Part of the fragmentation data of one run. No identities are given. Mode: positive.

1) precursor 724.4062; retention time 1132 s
m/z: 283.3526 364.4244 638.4536 661.5846 665.7814 666.6689 693.9870 694.9875 706.6379 707.5214
Abundance: 395 302 399 388 492 349 437 699 1000 999

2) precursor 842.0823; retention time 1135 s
m/z: 339.9668 422.0134 440.0118 467.1789 468.0071 486.0737 657.7190 823.5497 824.9830 825.6956
Abundance: 346 16 21 51 1000 96 17 33 617 26

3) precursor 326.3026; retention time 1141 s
m/z: 109.1007 116.0701 267.2673 284.2940 298.3093 308.2937 326.3038
Abundance: 13 10 20 62 1000 12 957

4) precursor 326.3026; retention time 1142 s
m/z: 183.1978 228.2332 270.1794 281.2540 284.2909 290.2531 291.2245 298.3200 308.2823 309.2776
Abundance: 41 27 20 15 56 34 45 1000 178 184

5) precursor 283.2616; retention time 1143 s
m/z: 95.1063 123.0859 137.0723 149.1529 151.1594 165.1569 177.1562 207.1520 247.2134 265.2119
Abundance: 76 90 90 74 82 65 61 81 435 1000

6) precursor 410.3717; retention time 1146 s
m/z: 287.2458 289.3238 322.3217 355.1677 365.4248 369.2661 374.3977 375.2822 392.3040 393.3418
Abundance: 60 83 76 80 131 207 137 78 1000 431

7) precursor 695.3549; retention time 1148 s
m/z: 227.1885 309.3076 635.5306 637.4435 639.4513 664.8384 665.5546 677.6956 678.4717 686.6267
Abundance: 66 50 48 54 48 35 31 232 176 1000

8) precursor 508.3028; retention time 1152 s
m/z: 191.1012 285.1033 299.1501 341.1901 367.3397 417.1963 421.2696 473.2836 490.4384 491.3273
Abundance: 323 804 87 1000 141 401 44 69 103 158

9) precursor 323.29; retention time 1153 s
m/z: 109.1298 123.1319 151.1338 165.1784 179.2134 239.1707 265.2675 267.3270 287.2640 305.3354
Abundance: 80 138 79 88 53 53 189 91 206 1000

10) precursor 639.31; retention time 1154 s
m/z: 369.1812 393.0852 394.0882 395.0905 526.1819 527.1848 582.2437 583.2470 611.3238 639.3130
Abundance: 142 45 68 73 132 299 201 1000 108 219

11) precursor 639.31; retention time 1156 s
m/z: 369.1878 526.2705 527.2816 581.3194 582.3242 583.2714 611.3589 621.4109 622.4684
Abundance: 25 11 32 14 208 1000 182 15 24

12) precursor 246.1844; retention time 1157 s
m/z: 123.1580 147.1204 148.1132 149.1935 190.1306 200.1949 204.2090 217.2624 218.2518 229.1327
Abundance: 168 187 199 254 624 244 582 164 222 1000

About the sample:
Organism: Homo sapiens
MS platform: LTQ Orbitrap Velos
Run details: method: lipidomics, positive mode, HSS T3 column, LTQ Orbitrap Velos; material: primary human microvascular endothelial cells; extract: MPLEx chloroform phase (lipids); treatment: icMERS-CoV infection; time: 0 h
Project: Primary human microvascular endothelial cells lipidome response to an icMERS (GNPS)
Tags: omics, lipidomics, MERS-CoV
Accession: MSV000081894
